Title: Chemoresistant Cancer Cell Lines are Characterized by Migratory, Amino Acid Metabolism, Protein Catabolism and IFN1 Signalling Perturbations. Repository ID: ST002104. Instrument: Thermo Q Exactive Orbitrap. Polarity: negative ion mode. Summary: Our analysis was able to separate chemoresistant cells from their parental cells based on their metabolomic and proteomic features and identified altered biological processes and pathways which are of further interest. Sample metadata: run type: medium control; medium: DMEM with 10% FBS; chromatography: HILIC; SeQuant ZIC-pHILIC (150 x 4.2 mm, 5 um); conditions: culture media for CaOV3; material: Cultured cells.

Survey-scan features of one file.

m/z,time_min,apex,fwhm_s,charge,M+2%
277.965,12.86,1.6e6,15,-,-
279.962,12.86,1.1e6,15,-,-
321.696,12.86,5.0e5,27,-,-
323.694,12.86,4.6e5,65,-,-
371.089,12.86,3.7e5,15,-,-
224.802,12.86,3.4e5,20,-,-
281.960,12.86,2.6e5,10,-,-
243.986,12.86,2.3e5,24,-,-
203.052,12.86,2.0e5,20,-,-
236.024,12.86,1.9e5,22,-,-
412.626,12.86,1.8e5,6,-,-
391.154,12.87,9.7e5,18,1,-
425.059,12.87,5.4e5,11,-,-
319.698,12.87,2.7e5,39,-,-
226.799,12.87,2.0e5,41,-,-
489.303,12.87,1.9e5,16,-,-
205.868,12.89,3.5e5,8,-,-
180.083,12.89,2.7e5,6,-,-
604.128,12.89,2.7e5,10,-,-
594.209,12.89,2.3e5,15,-,-
205.800,12.89,2.1e5,15,-,-
203.819,12.89,1.9e5,15,-,-
202.048,12.90,1.7e6,24,-,-
311.115,12.90,4.5e5,10,-,-
632.403,12.90,3.2e5,13,-,-
261.987,12.90,2.1e5,25,-,-
312.700,12.90,1.8e5,8,-,-
170.029,12.92,3.2e5,13,-,-
846.537,12.92,2.9e5,11,-,-
205.864,12.93,3.1e5,12,-,-
299.764,12.93,2.5e5,32,-,-
169.037,12.93,2.4e5,15,-,-
173.045,12.93,1.9e5,93,-,-
313.735,12.95,4.4e5,19,-,-
200.067,12.95,2.4e5,14,-,-
621.372,12.96,3.6e5,21,-,-
386.699,12.99,4.4e5,23,-,-
620.368,13.01,1.1e6,20,-,-
173.093,13.01,8.4e5,22,-,-
404.665,13.01,2.4e5,17,-,-
388.697,13.01,1.9e5,55,-,-
253.086,13.02,3.7e5,12,-,-
242.041,13.04,3.3e5,29,-,-
165.040,13.05,4.8e5,12,-,-
251.780,13.05,2.6e5,7,-,-
190.015,13.05,2.3e5,20,-,-
103.999,13.05,2.0e5,15,-,-
297.767,13.07,9.0e5,23,-,-
315.733,13.07,4.9e5,21,-,-
534.449,13.07,4.8e5,25,-,-
430.558,13.07,4.5e5,32,-,-
203.869,13.07,3.4e5,8,-,-
317.731,13.07,2.0e5,28,-,-
215.836,13.07,1.9e5,69,-,-
132.030,13.08,4.7e5,12,-,-
205.868,13.08,3.0e5,6,-,-
205.800,13.08,2.5e5,6,-,-
228.204,13.08,1.7e5,64,-,-
310.698,13.10,2.8e5,30,-,-
526.458,13.11,5.8e5,24,-,-
192.879,13.11,1.8e5,9,-,-
312.697,13.13,6.5e5,26,-,-
205.858,13.14,1.7e5,19,-,-
196.832,13.17,4.2e5,14,-,-
194.834,13.17,3.5e5,20,-,-
202.900,13.17,1.9e5,7,-,-
184.968,13.17,1.7e5,16,-,-
159.886,13.19,8.1e5,71,-,-
137.954,13.19,2.7e5,29,-,-
100.985,13.21,8.3e5,119,-,-
314.694,13.21,5.8e5,27,-,-
261.780,13.21,2.0e5,23,-,-
166.957,13.21,1.9e5,18,-,-
122.967,13.21,1.8e5,15,-,-
250.036,13.21,1.8e5,11,-,-
530.453,13.22,1.1e6,25,-,-
205.867,13.22,3.0e5,8,-,-
178.072,13.22,1.7e5,16,-,-
528.456,13.24,8.8e5,25,-,-
532.451,13.25,1.1e6,19,-,-
338.652,13.25,2.6e5,16,-,-
524.460,13.25,2.1e5,16,-,-
307.114,13.27,5.0e5,31,-,-
536.446,13.27,2.0e5,20,-,-
196.951,13.28,4.4e5,14,-,-
316.691,13.28,3.8e5,19,-,-
434.553,13.28,2.3e5,29,-,-
198.949,13.28,1.8e5,15,-,-
141.920,13.30,2.0e5,19,-,-
204.051,13.30,1.9e5,10,-,-
137.034,13.31,7.3e5,13,-,-
330.826,13.31,4.5e5,13,-,-
587.365,13.31,4.3e5,12,-,-
271.066,13.31,1.7e5,8,-,-
332.988,13.33,1.1e6,11,-,-
866.352,13.33,4.3e5,16,-,-
214.962,13.33,4.2e5,11,-,-
135.044,13.33,4.0e5,14,-,-
432.672,13.33,2.0e5,6,-,-
205.052,13.33,1.7e5,32,-,-
236.923,13.34,9.8e5,15,-,-
334.987,13.34,5.4e5,7,-,-
205.812,13.34,3.3e5,6,-,-
259.783,13.34,2.9e5,22,-,-
389.087,13.34,2.3e5,12,-,-
205.795,13.34,1.9e5,11,-,-
166.034,13.34,1.7e5,10,-,-
332.824,13.36,7.0e5,14,-,-
259.947,13.36,1.8e5,12,-,-
577.567,13.36,1.8e5,10,-,-
588.369,13.36,1.8e5,12,-,-
334.822,13.37,4.7e5,13,-,-
322.082,13.39,7.6e5,15,-,-
377.014,13.39,3.4e5,9,-,-
117.019,13.39,3.2e5,16,-,-
135.040,13.40,5.0e5,9,-,-
135.015,13.40,3.0e5,13,-,-
197.030,13.40,2.6e5,13,-,-
139.043,13.40,2.3e5,10,-,-
281.107,13.40,2.2e5,14,-,-
382.702,13.40,2.1e5,10,-,-
135.012,13.42,4.3e5,14,-,-
329.108,13.42,3.4e5,13,-,-
102.056,13.42,2.9e5,15,-,-
200.023,13.42,2.1e5,15,-,-
344.101,13.43,1.4e6,14,-,-
245.027,13.43,4.7e5,25,-,-
866.855,13.43,4.5e5,5,-,-
115.003,13.43,3.3e5,22,-,-
203.814,13.43,2.6e5,9,-,-
257.785,13.43,2.1e5,57,-,-
158.851,13.43,2.1e5,21,-,-
145.062,13.43,2.0e5,12,-,-
269.745,13.43,1.9e5,47,-,-
238.108,13.43,1.8e5,17,-,-
101.024,13.45,1.3e6,9,-,-
296.780,13.45,2.1e5,9,-,-
122.975,13.45,1.9e5,38,-,-
222.804,13.46,2.1e5,34,-,-
548.171,13.46,2.0e5,15,-,-
189.076,13.46,1.7e5,27,-,-
280.103,13.48,1.7e6,14,-,-
460.166,13.48,4.5e5,12,-,-
181.060,13.48,3.9e5,17,-,-
101.024,13.49,1.8e6,17,-,-
360.122,13.49,1.3e6,15,1,-
325.125,13.49,3.3e5,9,-,-
258.988,13.49,3.1e5,22,-,-
290.088,13.49,2.9e5,15,-,-
210.959,13.49,2.5e5,27,-,-
212.845,13.49,1.8e5,28,-,-
119.035,13.51,1.5e6,17,-,-
131.035,13.51,1.2e6,19,-,-
170.997,13.51,7.8e5,25,-,-
217.029,13.51,5.3e5,18,-,-
201.038,13.53,4.0e5,21,-,-
95.014,13.53,2.0e5,16,-,-
240.978,13.54,1.4e6,22,-,-
149.045,13.54,1.2e6,22,-,-
547.168,13.54,7.6e5,16,-,-
381.101,13.54,7.3e5,18,-,-
161.884,13.54,6.6e5,35,-,-
242.976,13.54,6.2e5,18,-,-
87.008,13.54,5.2e5,16,-,-
403.082,13.54,2.2e5,10,-,-
269.087,13.54,2.1e5,15,-,-
311.736,13.54,1.9e5,10,-,-
215.032,13.56,1.9e6,17,-,-
153.017,13.56,1.1e6,25,-,-
176.071,13.56,6.7e5,326,-,-
390.143,13.56,5.2e5,17,-,-
186.922,13.56,4.0e5,13,-,-
283.029,13.56,3.7e5,21,-,-
125.024,13.56,3.5e5,20,-,-
139.007,13.56,3.1e5,28,-,-
159.066,13.56,2.9e5,16,-,-
205.865,13.56,2.8e5,16,-,-
298.114,13.56,2.6e5,17,-,-
401.075,13.56,2.1e5,10,-,-
421.040,13.57,1.3e6,18,1,55
225.061,13.57,2.4e5,16,-,-
463.092,13.57,2.3e5,23,-,-
85.029,13.59,2.4e5,23,-,-
546.172,13.60,2.7e5,15,-,-
188.920,13.60,2.6e5,22,-,-
472.166,13.60,1.9e5,11,-,-
277.957,13.62,3.2e5,21,-,-
488.161,13.62,2.7e5,10,-,-
264.936,13.62,2.7e5,15,-,-
345.103,13.63,8.1e5,14,-,-
163.881,13.63,1.9e5,6,-,-
262.938,13.65,2.8e5,18,-,-
292.103,13.66,7.6e5,14,-,-
205.812,13.66,3.2e5,34,-,-
338.714,13.66,1.7e5,8,-,-
123.898,13.66,1.7e5,15,-,-
203.103,13.69,1.8e5,8,-,-
358.135,13.71,1.4e6,12,-,-
205.035,13.71,2.6e5,13,-,-
370.122,13.72,5.2e5,10,-,-
